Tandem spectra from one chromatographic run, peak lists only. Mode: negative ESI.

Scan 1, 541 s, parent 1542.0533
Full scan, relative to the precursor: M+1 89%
- 864.8764 0.086
- 786.5063 0.246
- 711.7296 0.091
- 327.2338 0.602
- 303.2333 0.496
- 283.2432 0.214
- 279.2329 1.000
- 253.2157 0.103
- 196.0370 0.108
- 140.0114 0.191

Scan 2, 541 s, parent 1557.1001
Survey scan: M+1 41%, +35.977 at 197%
- 1495.3649 0.038
- 1022.3471 0.040
- 741.5251 0.123
- 740.5225 0.142
- 711.7988 0.048
- 497.6385 0.044
- 280.2360 0.295
- 279.2328 1.000
- 254.2205 0.083
- 253.2169 0.382

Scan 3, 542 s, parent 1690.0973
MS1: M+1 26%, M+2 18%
- 884.5379 0.418
- 883.5328 0.598
- 579.3001 0.129
- 417.2357 0.182
- 303.2323 0.511
- 282.2521 0.185
- 281.2483 1.000
- 241.0115 0.588
- 223.0010 0.131
- 152.9947 0.302

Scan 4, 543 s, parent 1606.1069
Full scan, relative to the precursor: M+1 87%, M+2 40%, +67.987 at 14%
- 790.5488 0.115
- 740.5250 0.121
- 504.3103 0.053
- 303.2330 0.435
- 279.2335 1.000
- 259.2442 0.031
- 253.2171 0.294
- 224.0698 0.039
- 218.5722 0.052
- 168.0429 0.052

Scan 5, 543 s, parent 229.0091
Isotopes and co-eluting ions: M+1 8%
- 229.0094 1.000

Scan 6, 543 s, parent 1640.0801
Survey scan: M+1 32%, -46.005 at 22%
- 884.5344 0.545
- 883.5373 0.634
- 712.7497 0.148
- 417.2425 0.155
- 304.2357 0.133
- 303.2340 0.490
- 282.2520 0.166
- 281.2493 1.000
- 241.0122 0.633
- 152.9951 0.311

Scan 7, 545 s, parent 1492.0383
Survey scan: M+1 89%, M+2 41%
- 1363.7155 0.038
- 736.4901 0.112
- 711.9482 0.065
- 450.2615 0.074
- 383.7936 0.035
- 303.2330 1.000
- 302.1871 0.110
- 259.2429 0.078
- 253.2170 0.727
- 140.0116 0.087

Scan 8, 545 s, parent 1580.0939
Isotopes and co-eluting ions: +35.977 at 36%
- 764.5239 0.097
- 740.5291 0.129
- 407.2823 0.070
- 303.2347 0.085
- 301.2169 0.410
- 279.2331 1.000
- 255.2331 0.388
- 253.2168 0.400
- 190.7900 0.070
- 168.0418 0.080

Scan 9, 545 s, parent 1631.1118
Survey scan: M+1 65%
- 712.9556 0.223
- 712.8391 0.222
- 304.2375 0.265
- 303.2321 1.000
- 302.2423 0.340
- 301.2185 0.719
- 279.2324 0.876
- 255.2343 0.615
- 243.4608 0.167
- 198.1577 0.184

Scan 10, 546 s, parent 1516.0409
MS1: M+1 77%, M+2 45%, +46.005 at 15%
- 1130.8248 0.058
- 736.4824 0.094
- 450.2603 0.130
- 303.2330 1.000
- 281.2274 0.080
- 259.2437 0.092
- 255.2327 0.208
- 253.2173 0.725
- 140.0109 0.090
- 108.1578 0.056

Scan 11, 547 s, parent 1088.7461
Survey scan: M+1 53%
- 893.6293 0.363
- 670.9006 0.278
- 508.3557 0.400
- 280.7607 0.272
- 256.2030 0.431
- 197.1296 1.000
- 186.1245 0.389
- 155.0814 0.657
- 143.1186 0.372
- 101.0710 0.360

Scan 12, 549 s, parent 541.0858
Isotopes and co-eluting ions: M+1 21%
- 497.0954 1.000
- 302.1792 0.077
- 213.0139 0.710
- 195.0235 0.070
- 188.0163 0.049
- 172.8997 0.056
- 140.9994 0.042
- 106.0516 0.046
- 103.0211 0.053
- 60.9962 0.134

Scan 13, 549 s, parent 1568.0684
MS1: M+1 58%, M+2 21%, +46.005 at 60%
- 711.5643 0.583
- 501.7052 0.403
- 327.2337 1.000
- 302.2380 0.949
- 281.2490 0.417
- 279.2345 0.822
- 180.2546 0.331
- 145.0633 0.389
- 122.6081 0.315
- 114.0225 0.330

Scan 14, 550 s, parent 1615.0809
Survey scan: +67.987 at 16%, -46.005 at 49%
- 833.5214 0.894
- 553.2784 0.120
- 391.2263 0.136
- 302.2377 0.109
- 281.2478 0.164
- 279.2333 0.835
- 255.2328 1.000
- 241.0114 0.504
- 223.0018 0.149
- 152.9941 0.276

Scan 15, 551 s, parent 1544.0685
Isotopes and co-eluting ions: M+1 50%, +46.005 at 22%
- 762.5095 0.087
- 713.0766 0.070
- 712.9495 0.058
- 482.2737 0.061
- 476.2798 0.088
- 303.2332 0.844
- 279.2333 1.000
- 255.2332 0.102
- 236.6361 0.055
- 140.0109 0.067

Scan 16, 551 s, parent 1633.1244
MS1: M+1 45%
- 820.5160 0.055
- 791.5510 0.086
- 788.8143 0.060
- 766.5417 0.130
- 330.1472 0.058
- 304.2370 0.073
- 303.2325 0.276
- 280.2367 0.176
- 279.2330 1.000
- 198.8822 0.053

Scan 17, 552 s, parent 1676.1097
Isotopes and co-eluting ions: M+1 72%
- 1109.7264 0.231
- 713.4560 0.235
- 713.3324 0.272
- 599.1434 0.217
- 414.4112 0.210
- 279.2330 1.000
- 233.2416 0.211
- 210.3012 0.212
- 205.4435 0.215
- 120.1059 0.197

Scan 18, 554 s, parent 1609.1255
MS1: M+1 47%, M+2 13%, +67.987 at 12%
- 767.5423 0.075
- 766.5411 0.099
- 504.3092 0.026
- 305.2496 0.023
- 281.2482 0.038
- 280.2363 0.187
- 279.2330 1.000
- 218.5630 0.020
- 168.0426 0.021

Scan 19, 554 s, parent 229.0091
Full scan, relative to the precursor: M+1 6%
- 229.0091 1.000

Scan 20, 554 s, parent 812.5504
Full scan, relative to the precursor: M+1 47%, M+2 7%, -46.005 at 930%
- 327.2333 0.114
- 305.2473 0.287
- 303.2328 1.000
- 302.2407 0.175
- 241.2168 0.696
- 78.9579 0.136
- 60.9907 0.219

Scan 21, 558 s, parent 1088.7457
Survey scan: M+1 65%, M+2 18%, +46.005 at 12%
- 1088.7517 0.309
- 893.6175 0.340
- 508.3505 0.200
- 256.2047 0.251
- 219.9685 0.195
- 197.1291 1.000
- 186.1236 0.380
- 155.0820 0.396
- 143.1185 0.395
- 101.0709 0.266

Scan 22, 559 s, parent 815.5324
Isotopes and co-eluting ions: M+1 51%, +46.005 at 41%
- 815.5287 0.093
- 661.5357 0.070
- 255.2328 1.000
- 113.0231 0.104
- 99.0077 0.074
- 85.0284 0.112
- 75.0073 0.330
- 60.9917 0.088
- 60.9889 0.085
- 59.9250 0.074

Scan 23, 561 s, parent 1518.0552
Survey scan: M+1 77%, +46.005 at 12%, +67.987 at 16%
- 893.2137 0.109
- 762.5043 0.119
- 711.8825 0.172
- 303.2328 0.340
- 301.2181 0.645
- 281.2487 0.300
- 279.2331 1.000
- 257.2266 0.125
- 255.2327 0.290
- 253.2175 0.194

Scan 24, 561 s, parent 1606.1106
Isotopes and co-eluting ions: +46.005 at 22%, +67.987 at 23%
- 1591.1423 0.098
- 790.5353 0.268
- 740.5220 0.258
- 480.3076 0.149
- 327.2325 0.337
- 283.2437 0.207
- 279.2336 0.113
- 277.2175 0.974
- 255.2326 1.000
- 170.1518 0.100

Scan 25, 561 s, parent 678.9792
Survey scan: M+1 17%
- 678.9775 0.167
- 314.9859 0.152
- 302.2356 0.136
- 296.1728 0.089
- 186.1100 0.072
- 166.9917 1.000
- 60.9889 0.078
- 60.9861 0.104

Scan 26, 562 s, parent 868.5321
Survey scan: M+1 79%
- 845.7170 0.152
- 839.1092 0.170
- 713.1220 0.254
- 592.8963 0.140
- 547.8732 0.149
- 302.2395 0.515
- 281.1990 0.152
- 112.9848 0.586
- 61.9874 1.000
- 60.9981 0.314

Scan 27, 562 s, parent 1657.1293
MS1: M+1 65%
- 791.5478 0.177
- 790.5398 0.298
- 480.3102 0.125
- 328.2376 0.178
- 327.2333 0.776
- 284.2469 0.092
- 283.2433 0.289
- 256.2362 0.177
- 255.2333 1.000
- 168.0428 0.089

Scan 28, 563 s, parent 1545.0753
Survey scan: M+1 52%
- 739.5121 0.021
- 738.5140 0.040
- 476.2778 0.023
- 302.2350 0.027
- 280.2365 0.231
- 279.2329 1.000
- 140.0105 0.033

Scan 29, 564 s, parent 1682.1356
- 816.5559 0.270
- 790.5436 0.246
- 506.3247 0.112
- 480.3135 0.093
- 327.2328 1.000
- 283.2433 0.388
- 281.2486 0.776
- 255.2328 0.747
- 224.0693 0.117
- 168.0421 0.104

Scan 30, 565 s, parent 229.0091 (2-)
- 230.0123 0.028
- 229.0091 1.000

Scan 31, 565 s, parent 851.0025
- 480.3124 0.102
- 327.2338 0.667
- 302.1833 0.170
- 283.2441 0.282
- 255.2325 1.000
- 171.8389 0.101
- 168.0423 0.158
- 78.9578 0.125
- 60.9931 0.111
- 60.9902 0.198

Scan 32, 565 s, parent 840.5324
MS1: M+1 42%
- 712.2520 0.197
- 533.1046 0.135
- 331.1750 0.155
- 327.2330 0.594
- 302.2447 0.280
- 283.2432 0.373
- 255.2325 1.000
- 171.8355 0.146
- 168.0428 0.149
- 60.9984 0.260

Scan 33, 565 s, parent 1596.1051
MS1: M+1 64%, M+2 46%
- 790.5423 0.181
- 480.3087 0.121
- 327.2324 0.724
- 303.2321 0.113
- 283.2429 0.286
- 280.2352 0.090
- 279.2329 0.216
- 255.2329 1.000
- 241.2169 0.111
- 168.0426 0.090

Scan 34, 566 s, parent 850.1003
- 758.5627 0.164
- 359.2028 0.185
- 327.2345 0.590
- 283.2426 0.211
- 255.2326 1.000
- 218.8369 0.174
- 218.8165 0.176
- 83.0397 0.123

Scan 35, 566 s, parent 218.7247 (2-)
- 198.9998 1.000
- 198.9819 0.947
- 178.9916 0.975
- 173.1561 0.368
- 98.3805 0.406
- 87.1683 0.330
- 60.9921 0.604
- 59.0612 0.332

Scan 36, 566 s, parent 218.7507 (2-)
- 199.0002 0.687
- 198.9821 1.000
- 178.9920 0.694
- 170.9869 0.357
- 154.9926 0.252
- 132.9896 0.362
- 97.7713 0.248
- 79.7470 0.222
- 60.9976 0.516
- 55.1389 0.237

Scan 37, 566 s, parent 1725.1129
- 1305.6857 0.330
- 1052.2427 0.287
- 713.0217 0.511
- 451.7984 0.260
- 255.2336 1.000
- 233.0879 0.347
- 164.7801 0.284

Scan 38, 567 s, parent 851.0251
- 702.8823 0.111
- 536.0085 0.109
- 389.6653 0.111
- 376.1167 0.127
- 327.2310 0.627
- 283.2431 0.204
- 272.9869 0.107
- 255.2331 1.000
- 107.1448 0.114
- 60.9902 0.151

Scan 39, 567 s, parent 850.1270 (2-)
- 702.9008 0.291
- 327.2330 0.789
- 293.0967 0.136
- 283.2403 0.246
- 282.0426 0.176
- 255.2328 1.000
- 60.9880 0.327

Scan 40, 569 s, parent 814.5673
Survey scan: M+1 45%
- 492.3156 0.039
- 329.2497 0.080
- 305.2487 0.098
- 280.8025 0.032
- 279.2333 1.000
- 267.2332 0.391
- 239.0675 0.030
- 168.0423 0.062
- 78.9580 0.070
- 60.9923 0.053

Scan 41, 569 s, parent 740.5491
- 288.2929 1.000
- 281.2400 0.135
- 280.2365 0.284
- 279.2334 0.327
- 277.2180 0.207
- 255.2332 0.101
- 241.2170 0.435
- 152.9953 0.096
- 78.9579 0.080
- 60.9910 0.055

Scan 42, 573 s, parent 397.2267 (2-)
- 397.2264 1.000
- 351.3586 0.014
- 336.9910 0.011
- 216.0104 0.038
- 122.9744 0.035
- 96.9589 0.400
- 83.0487 0.015
- 79.9559 0.020
- 60.7793 0.021
- 55.1901 0.012

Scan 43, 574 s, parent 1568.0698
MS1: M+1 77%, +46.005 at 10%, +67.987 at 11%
- 762.5128 0.184
- 452.2744 0.111
- 434.2719 0.040
- 327.2329 0.640
- 302.1918 0.106
- 283.2437 0.261
- 255.2330 1.000
- 229.1971 0.054
- 196.0377 0.072
- 140.0114 0.097

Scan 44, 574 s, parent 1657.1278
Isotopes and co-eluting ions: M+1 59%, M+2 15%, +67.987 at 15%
- 791.5397 0.182
- 790.5414 0.216
- 705.5280 0.075
- 480.3075 0.080
- 328.2360 0.242
- 327.2330 0.569
- 283.2426 0.198
- 256.2360 0.147
- 255.2332 1.000
- 224.0685 0.116

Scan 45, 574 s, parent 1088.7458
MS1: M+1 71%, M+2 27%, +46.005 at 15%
- 1088.7413 0.640
- 893.6152 0.425
- 302.1923 0.760
- 256.2039 0.396
- 197.1295 1.000
- 186.1236 0.385
- 155.0824 0.514
- 143.1188 0.356
- 101.0712 0.411
- 88.0391 0.284

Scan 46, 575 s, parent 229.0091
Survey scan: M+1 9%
- 229.0091 1.000

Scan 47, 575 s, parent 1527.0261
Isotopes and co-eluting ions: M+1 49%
- 762.5076 0.089
- 452.2758 0.125
- 328.2372 0.177
- 327.2325 0.597
- 284.2467 0.076
- 283.2437 0.330
- 256.2362 0.205
- 255.2329 1.000
- 196.0369 0.076
- 140.0105 0.094

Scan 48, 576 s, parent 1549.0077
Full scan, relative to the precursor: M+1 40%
- 763.5168 0.093
- 762.5060 0.108
- 452.2772 0.115
- 328.2363 0.179
- 327.2330 0.621
- 283.2431 0.284
- 256.2362 0.214
- 255.2328 1.000
- 196.0372 0.091
- 140.0107 0.123

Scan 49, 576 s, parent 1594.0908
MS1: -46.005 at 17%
- 1399.6558 0.060
- 762.5045 0.217
- 711.2186 0.102
- 452.2768 0.078
- 327.2328 0.843
- 283.2430 0.344
- 281.2496 0.234
- 255.2331 1.000
- 196.0374 0.110
- 140.0105 0.106

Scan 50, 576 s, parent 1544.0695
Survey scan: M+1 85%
- 762.5059 0.204
- 452.2802 0.102
- 434.2665 0.028
- 327.2328 0.664
- 283.2430 0.309
- 255.2328 1.000
- 249.1855 0.020
- 229.1957 0.052
- 196.0378 0.078
- 140.0108 0.094

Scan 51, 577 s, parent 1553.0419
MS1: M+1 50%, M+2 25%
- 328.2373 0.285
- 327.2328 0.990
- 284.2458 0.198
- 283.2432 0.574
- 282.2508 0.235
- 281.2484 1.000
- 256.2367 0.154
- 255.2329 0.942
- 196.0372 0.141
- 140.0113 0.213

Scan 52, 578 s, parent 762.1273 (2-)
- 1523.7468 0.037
- 1439.6007 0.033
- 452.2786 0.127
- 327.2333 0.581
- 283.2433 0.293
- 255.2333 1.000
- 255.2030 0.053
- 229.1978 0.038
- 196.0378 0.062
- 140.0110 0.089

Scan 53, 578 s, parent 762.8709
- 711.6388 0.117
- 573.0092 0.079
- 327.2330 0.448
- 283.2428 0.234
- 255.2333 1.000
- 196.0380 0.090
- 140.0106 0.146
- 78.9578 0.210
- 60.9988 0.139
- 59.0125 0.090

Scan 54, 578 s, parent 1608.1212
- 766.5424 0.310
- 480.3092 0.060
- 303.2335 1.000
- 259.2449 0.084
- 255.2333 0.677
- 224.0695 0.036
- 218.8394 0.025
- 168.0434 0.053

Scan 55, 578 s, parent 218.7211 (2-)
- 215.6997 0.318
- 200.6422 0.419
- 198.9997 0.663
- 198.9820 1.000
- 178.9925 0.830
- 170.9860 0.709
- 60.9910 0.508
- 50.2923 0.297

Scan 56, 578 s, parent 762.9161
- 452.2790 0.068
- 327.2334 0.458
- 283.2434 0.264
- 256.2365 0.047
- 255.2333 1.000
- 229.1962 0.056
- 196.0378 0.092
- 140.0110 0.138
- 78.9580 0.141
- 59.0127 0.078

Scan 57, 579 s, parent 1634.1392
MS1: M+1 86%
- 792.5566 0.185
- 766.5399 0.165
- 480.3097 0.049
- 329.2484 0.104
- 303.2332 1.000
- 281.2490 0.312
- 259.2436 0.069
- 255.2330 0.464
- 224.0691 0.044
- 168.0427 0.049

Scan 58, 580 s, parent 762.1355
- 327.2324 0.486
- 302.1850 0.125
- 283.2429 0.323
- 255.2332 1.000
- 196.0376 0.154
- 157.8498 0.089
- 140.0107 0.128
- 109.0300 0.081
- 78.9577 0.129
- 60.9932 0.087

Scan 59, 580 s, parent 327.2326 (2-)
- 327.2328 1.000
- 283.2438 0.354
- 269.1272 0.032
- 229.1950 0.118
- 177.1635 0.036
- 147.1170 0.039
- 135.1156 0.039
- 63.7694 0.031
- 60.9903 0.049
- 59.0127 0.252

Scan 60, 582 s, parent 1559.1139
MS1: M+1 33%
- 766.5389 0.125
- 717.5270 0.116
- 716.5300 0.128
- 304.2371 0.209
- 303.2325 0.694
- 256.2353 0.162
- 255.2329 1.000
- 254.2202 0.234
- 253.2172 0.953
- 168.0425 0.096

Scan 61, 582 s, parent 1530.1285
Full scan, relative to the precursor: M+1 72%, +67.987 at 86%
- 767.5433 0.034
- 688.5486 0.704
- 687.5453 1.000
- 304.2359 0.068
- 303.2324 0.247
- 302.2379 0.051
- 256.2369 0.076
- 255.2333 0.225
- 169.0460 0.038
- 168.0423 0.944

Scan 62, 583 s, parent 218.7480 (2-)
- 214.5055 0.292
- 198.9992 0.733
- 198.9814 1.000
- 195.2646 0.251
- 188.9445 0.237
- 178.9918 0.586
- 154.9930 0.355
- 62.4515 0.244
- 60.9957 0.675

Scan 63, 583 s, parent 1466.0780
- 763.5070 0.104
- 762.5059 0.124
- 328.2353 0.192
- 327.2322 0.601
- 302.2393 0.116
- 284.2455 0.097
- 283.2431 0.278
- 256.2370 0.183
- 255.2329 1.000
- 140.0106 0.129

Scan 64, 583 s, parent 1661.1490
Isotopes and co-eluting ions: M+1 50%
- 793.5569 0.105
- 792.5514 0.233
- 329.2486 0.175
- 304.2360 0.184
- 303.2326 1.000
- 282.2508 0.125
- 281.2486 0.744
- 259.2433 0.084
- 255.2325 0.172
- 168.0424 0.072

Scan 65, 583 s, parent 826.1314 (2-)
- 766.5417 0.187
- 480.3047 0.063
- 303.2329 1.000
- 302.1907 0.038
- 259.2424 0.085
- 255.2331 0.671
- 224.0692 0.038
- 183.8547 0.023
- 168.0424 0.076

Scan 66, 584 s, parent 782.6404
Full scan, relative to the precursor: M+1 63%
- 722.6230 0.355
- 712.0916 0.071
- 711.9647 0.100
- 710.8690 0.067
- 255.2337 0.228
- 168.0426 0.741
- 152.9949 0.102
- 78.9580 1.000
- 61.0001 0.091
- 60.9970 0.126

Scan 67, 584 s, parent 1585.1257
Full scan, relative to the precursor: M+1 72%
- 742.5369 0.117
- 304.2374 0.215
- 303.2330 0.767
- 302.2365 0.132
- 282.2528 0.216
- 281.2490 1.000
- 279.2337 0.152
- 256.2357 0.125
- 255.2334 0.719
- 253.2175 0.642

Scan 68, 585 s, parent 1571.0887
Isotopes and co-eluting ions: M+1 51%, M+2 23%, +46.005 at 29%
- 788.5275 0.142
- 328.2366 0.289
- 327.2328 1.000
- 284.2465 0.117
- 283.2440 0.482
- 282.2535 0.258
- 281.2492 0.862
- 255.2329 0.629
- 196.0383 0.122
- 140.0110 0.149

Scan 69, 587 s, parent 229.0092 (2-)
- 230.0122 0.026
- 229.0090 1.000

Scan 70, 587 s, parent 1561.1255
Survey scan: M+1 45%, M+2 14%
- 743.5439 0.095
- 742.5414 0.135
- 480.3105 0.033
- 281.2492 0.043
- 280.2363 0.224
- 279.2330 1.000
- 256.2359 0.078
- 255.2330 0.420
- 224.0687 0.029
- 168.0426 0.031

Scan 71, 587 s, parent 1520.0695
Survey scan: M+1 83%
- 762.5104 0.194
- 452.2773 0.137
- 327.2328 0.645
- 327.1903 0.049
- 302.1884 0.046
- 283.2429 0.345
- 255.2328 1.000
- 229.1946 0.060
- 196.0371 0.065
- 140.0110 0.087

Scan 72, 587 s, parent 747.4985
- 687.5433 0.210
- 437.2652 0.073
- 419.2566 0.078
- 327.2320 0.086
- 302.2409 0.094
- 283.2647 1.000
- 168.0424 0.467
- 152.9948 0.580
- 78.9579 0.784
- 60.9877 0.105

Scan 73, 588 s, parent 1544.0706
- 1097.7589 0.107
- 762.5108 0.174
- 722.6158 0.104
- 599.1934 0.095
- 452.2762 0.109
- 327.2344 0.638
- 319.7941 0.105
- 283.2419 0.231
- 255.2329 1.000
- 148.1895 0.096

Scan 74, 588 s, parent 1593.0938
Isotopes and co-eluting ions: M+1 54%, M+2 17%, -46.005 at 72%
- 748.4985 0.084
- 747.4954 0.109
- 438.2713 0.033
- 437.2669 0.104
- 420.2605 0.059
- 419.2557 0.242
- 327.2337 0.062
- 284.2682 0.209
- 283.2645 1.000
- 152.9949 0.429

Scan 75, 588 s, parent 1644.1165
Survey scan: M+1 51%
- 886.5536 0.640
- 885.5505 0.652
- 419.2562 0.130
- 304.2368 0.133
- 303.2329 0.501
- 284.2675 0.229
- 283.2641 1.000
- 241.0116 0.661
- 223.0004 0.169
- 152.9949 0.275

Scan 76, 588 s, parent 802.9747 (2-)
- 743.5438 0.043
- 742.5417 0.123
- 480.3085 0.030
- 280.2363 0.089
- 279.2330 1.000
- 255.2330 0.407
- 224.0705 0.023
- 168.0424 0.025

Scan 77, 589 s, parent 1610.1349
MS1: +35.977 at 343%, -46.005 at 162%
- 792.5557 0.126
- 742.5432 0.182
- 506.3229 0.039
- 329.2506 0.046
- 303.2329 0.577
- 281.2486 0.379
- 279.2330 1.000
- 259.2442 0.040
- 255.2328 0.479
- 168.0427 0.061

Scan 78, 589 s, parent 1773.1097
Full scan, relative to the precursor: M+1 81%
- 886.5543 0.552
- 885.5499 0.807
- 581.3098 0.149
- 419.2574 0.174
- 303.2329 0.485
- 284.2682 0.163
- 283.2643 1.000
- 241.0117 0.620
- 223.0013 0.179
- 152.9951 0.272

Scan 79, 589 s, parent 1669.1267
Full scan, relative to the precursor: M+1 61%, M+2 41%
- 886.5449 0.131
- 885.5505 0.792
- 581.3091 0.114
- 419.2574 0.153
- 303.2326 0.480
- 283.2643 1.000
- 241.0117 0.524
- 223.0007 0.117
- 217.1541 0.105
- 152.9951 0.237

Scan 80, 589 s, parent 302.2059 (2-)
- 262.9890 0.272
- 257.0219 0.478
- 256.0263 0.520
- 217.1460 1.000
- 216.9895 0.324
- 199.9575 0.261
- 135.0848 0.250
- 99.9966 0.262
- 60.7054 0.381
- 54.9384 0.269

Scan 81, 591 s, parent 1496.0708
- 738.5091 0.155
- 452.2792 0.076
- 303.2331 1.000
- 259.2434 0.079
- 255.2330 0.709
- 196.0383 0.056
- 140.0113 0.072

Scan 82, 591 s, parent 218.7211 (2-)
- 204.8706 0.631
- 198.9812 1.000
- 178.9913 0.836
- 167.1030 0.688
- 121.9622 0.549
- 96.3709 0.572
- 59.7957 0.617

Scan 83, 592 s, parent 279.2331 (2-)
- 279.2334 1.000
- 261.2231 0.008
- 96.9590 0.006
- 59.0128 0.005

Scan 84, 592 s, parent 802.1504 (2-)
- 1107.3173 0.022
- 742.5418 0.100
- 480.3097 0.024
- 302.1870 0.031
- 279.2332 1.000
- 255.2330 0.400
- 168.0430 0.029

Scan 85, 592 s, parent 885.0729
- 787.9252 0.132
- 581.3120 0.146
- 570.6119 0.142
- 419.2571 0.141
- 303.2328 0.635
- 283.2644 1.000
- 241.0116 0.499
- 223.0002 0.244
- 152.9950 0.297
- 78.9580 0.391

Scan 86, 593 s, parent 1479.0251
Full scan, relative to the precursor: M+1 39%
- 739.5087 0.059
- 738.5116 0.083
- 452.2794 0.075
- 304.2366 0.249
- 303.2329 1.000
- 302.2353 0.052
- 259.2426 0.080
- 256.2362 0.144
- 255.2330 0.712
- 140.0108 0.063

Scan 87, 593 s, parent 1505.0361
- 747.5218 0.162
- 329.2486 0.077
- 304.2362 0.293
- 303.2328 0.944
- 282.2515 0.078
- 281.2486 1.000
- 259.2426 0.079
- 255.2328 0.721
- 196.0374 0.073
- 140.0107 0.092

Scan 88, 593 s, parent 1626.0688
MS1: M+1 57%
- 886.5566 0.478
- 885.5514 0.567
- 581.3071 0.115
- 419.2575 0.129
- 303.2332 0.507
- 284.2687 0.182
- 283.2642 1.000
- 241.0115 0.599
- 223.0013 0.158
- 152.9952 0.260

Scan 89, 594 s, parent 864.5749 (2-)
- 436.0256 0.734
- 435.0222 0.642
- 327.2322 0.610
- 269.2483 1.000

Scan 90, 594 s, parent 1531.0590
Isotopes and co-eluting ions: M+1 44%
- 764.5200 0.075
- 329.2477 0.078
- 304.2357 0.255
- 303.2329 1.000
- 282.2523 0.192
- 281.2489 0.877
- 259.2430 0.088
- 255.2323 0.117
- 217.1438 0.132
- 140.0108 0.082

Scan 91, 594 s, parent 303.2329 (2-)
- 303.2329 1.000
- 285.2230 0.016
- 259.2426 0.116
- 257.0212 0.039
- 231.2113 0.011
- 216.9888 0.012
- 205.1955 0.030
- 83.0491 0.014
- 60.9990 0.019
- 59.0127 0.092

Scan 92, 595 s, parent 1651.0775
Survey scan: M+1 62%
- 885.5488 0.942
- 712.8783 0.132
- 581.3123 0.175
- 419.2545 0.141
- 303.2320 0.625
- 283.2643 1.000
- 259.0218 0.104
- 241.0114 0.583
- 223.0007 0.129
- 152.9949 0.250

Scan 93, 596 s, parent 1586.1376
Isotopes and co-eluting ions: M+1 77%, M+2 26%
- 768.5522 0.084
- 742.5344 0.114
- 304.2365 0.025
- 303.2339 0.050
- 281.2482 0.237
- 279.2329 1.000
- 255.2334 0.207
- 239.2455 0.023
- 114.4331 0.022

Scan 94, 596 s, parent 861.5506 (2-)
- 861.5508 1.000
- 581.3072 0.121
- 419.2589 0.153
- 297.0381 0.060
- 283.2997 0.039
- 283.2643 0.800
- 279.2330 0.816
- 241.0115 0.465
- 223.0011 0.115
- 152.9949 0.204

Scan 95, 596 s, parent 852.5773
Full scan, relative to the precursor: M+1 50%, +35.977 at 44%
- 710.8652 0.266
- 329.2447 0.233
- 303.2309 0.545
- 302.2405 0.302
- 301.2174 1.000
- 283.2645 0.822
- 281.2480 0.234
- 255.2319 0.318
- 78.9580 0.217
- 60.9978 0.257

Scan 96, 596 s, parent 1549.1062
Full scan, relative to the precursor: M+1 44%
- 765.5248 0.071
- 764.5211 0.091
- 329.2513 0.084
- 304.2364 0.311
- 303.2329 1.000
- 282.2516 0.136
- 281.2486 0.668
- 259.2442 0.070
- 255.2329 0.186
- 140.0109 0.087

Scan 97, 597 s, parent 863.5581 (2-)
- 612.3822 0.259
- 398.3380 0.271
- 213.0136 1.000
- 164.4437 0.228
- 94.9561 0.226
- 60.9943 0.512
- 60.9913 0.366

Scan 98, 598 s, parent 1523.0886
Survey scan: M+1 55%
- 765.5250 0.071
- 764.5283 0.081
- 304.2365 0.219
- 303.2328 1.000
- 282.2517 0.136
- 281.2487 0.551
- 259.2425 0.086
- 255.2330 0.155
- 196.0378 0.058
- 140.0108 0.089

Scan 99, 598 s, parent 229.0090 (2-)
- 230.0123 0.027
- 229.0090 1.000

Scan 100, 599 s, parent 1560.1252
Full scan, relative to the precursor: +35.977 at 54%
- 742.5391 0.180
- 480.3088 0.033
- 303.2328 0.076
- 283.2646 0.041
- 281.2481 0.066
- 279.2329 1.000
- 255.2329 0.386
- 224.0708 0.031
- 168.0432 0.033
- 152.9948 0.032

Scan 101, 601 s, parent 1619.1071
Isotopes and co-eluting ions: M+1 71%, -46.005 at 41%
- 861.5509 0.153
- 723.4952 0.085
- 712.2226 0.065
- 437.2683 0.120
- 419.2563 0.245
- 303.2326 0.115
- 284.2676 0.198
- 283.2645 1.000
- 279.2334 0.134
- 152.9950 0.388

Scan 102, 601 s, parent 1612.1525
- 768.5551 0.254
- 480.3094 0.050
- 305.2487 1.000
- 281.2485 0.091
- 279.2325 0.233
- 255.2330 0.508
- 224.0695 0.042
- 168.0426 0.036

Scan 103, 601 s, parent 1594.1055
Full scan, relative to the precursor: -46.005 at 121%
- 810.5280 0.025
- 723.4967 0.196
- 439.2244 0.046
- 437.2669 0.097
- 419.2569 0.263
- 303.2327 0.164
- 302.2355 0.033
- 283.2642 1.000
- 259.2406 0.021
- 152.9949 0.393

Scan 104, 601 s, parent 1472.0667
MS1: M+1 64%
- 714.5072 0.109
- 452.2789 0.026
- 279.2328 1.000
- 255.2329 0.357
- 196.0369 0.022
- 140.0110 0.029

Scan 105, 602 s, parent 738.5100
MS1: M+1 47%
- 334.0866 0.073
- 303.2331 1.000
- 259.2430 0.125
- 255.2324 0.717
- 233.0498 0.078
- 140.0104 0.100
- 64.8962 0.067
- 61.0002 0.087
- 60.9968 0.138

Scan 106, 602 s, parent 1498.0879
- 714.5079 0.115
- 452.2770 0.031
- 281.2487 0.022
- 279.2328 1.000
- 255.2328 0.369
- 196.0372 0.032
- 140.0107 0.034

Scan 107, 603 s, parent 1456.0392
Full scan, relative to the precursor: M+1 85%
- 740.5196 0.048
- 714.5080 0.030
- 452.2777 0.022
- 281.2485 0.198
- 280.2392 0.022
- 279.2328 1.000
- 255.2331 0.188
- 214.9417 0.078
- 196.0376 0.028
- 140.0113 0.039

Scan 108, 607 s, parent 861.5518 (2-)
- 861.5533 1.000
- 709.7057 0.083
- 581.3096 0.195
- 419.2588 0.172
- 302.2367 0.185
- 283.2642 0.902
- 279.2336 0.892
- 241.0118 0.592
- 223.0019 0.114
- 152.9954 0.296

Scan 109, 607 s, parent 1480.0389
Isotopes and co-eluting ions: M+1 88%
- 714.5085 0.050
- 303.2331 0.199
- 301.2175 0.199
- 283.2651 0.146
- 281.2482 0.221
- 280.2375 0.126
- 279.2331 1.000
- 256.2369 0.049
- 255.2339 0.336
- 140.0114 0.068

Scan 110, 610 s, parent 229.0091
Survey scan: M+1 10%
- 229.0091 1.000

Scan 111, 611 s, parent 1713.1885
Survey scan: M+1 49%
- 819.5726 0.183
- 818.5704 0.316
- 508.3418 0.122
- 328.2370 0.182
- 327.2330 0.783
- 284.2705 0.185
- 283.2678 1.000
- 229.1969 0.057
- 224.0703 0.079
- 168.0422 0.117

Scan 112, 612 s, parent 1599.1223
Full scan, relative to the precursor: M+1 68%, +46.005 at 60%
- 764.5213 0.217
- 330.2526 0.187
- 329.2490 0.935
- 303.2321 0.174
- 301.2185 0.294
- 285.2587 0.193
- 283.2650 0.340
- 281.2482 0.151
- 256.2371 0.151
- 255.2332 1.000

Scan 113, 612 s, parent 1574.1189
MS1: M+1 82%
- 740.5268 0.188
- 452.2761 0.032
- 329.2483 0.041
- 305.2491 0.619
- 303.2330 0.046
- 281.2491 0.409
- 279.2334 1.000
- 255.2335 0.348
- 196.0377 0.035
- 140.0108 0.071

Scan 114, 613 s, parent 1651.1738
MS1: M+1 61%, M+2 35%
- 818.5694 0.101
- 757.5549 0.129
- 756.5631 0.178
- 328.2367 0.111
- 327.2329 0.333
- 284.2676 0.095
- 283.2682 0.408
- 280.2359 0.181
- 279.2328 1.000
- 269.2487 0.450

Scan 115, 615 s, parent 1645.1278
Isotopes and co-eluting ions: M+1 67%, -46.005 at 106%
- 724.5002 0.066
- 723.4963 0.123
- 437.2647 0.088
- 420.2598 0.047
- 419.2570 0.192
- 304.2371 0.036
- 303.2323 0.153
- 284.2672 0.216
- 283.2643 1.000
- 152.9949 0.390

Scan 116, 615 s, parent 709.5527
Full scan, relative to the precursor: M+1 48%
- 302.1841 0.048
- 288.2926 1.000
- 274.7231 0.021
- 241.2171 0.424
- 196.0390 0.028
- 140.0111 0.045
- 78.9579 0.042
- 60.9992 0.042

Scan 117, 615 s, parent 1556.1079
- 722.5146 0.150
- 436.2835 0.151
- 418.2737 0.063
- 303.2329 1.000
- 302.2371 0.041
- 259.2429 0.083
- 239.2376 0.043
- 196.0380 0.055
- 140.0108 0.045

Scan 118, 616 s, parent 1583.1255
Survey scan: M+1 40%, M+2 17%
- 749.5277 0.115
- 748.5298 0.139
- 462.2988 0.168
- 436.2851 0.137
- 330.2514 0.150
- 329.2487 0.836
- 304.2363 0.197
- 303.2333 1.000
- 283.2644 0.160
- 259.2437 0.098

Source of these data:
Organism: Mus musculus
Mass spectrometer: Thermo Q Exactive HF-X Orbitrap
Preparation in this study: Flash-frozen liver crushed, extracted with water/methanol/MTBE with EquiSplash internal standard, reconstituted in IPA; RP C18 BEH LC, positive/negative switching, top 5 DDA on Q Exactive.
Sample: material: liver; strain: C57BL/6J; method: reversed phase C18 lipidomics, positive/negative switching; extract: water/methanol/MTBE liquid-liquid partition; genotype: p53 K316P mutant
Dataset: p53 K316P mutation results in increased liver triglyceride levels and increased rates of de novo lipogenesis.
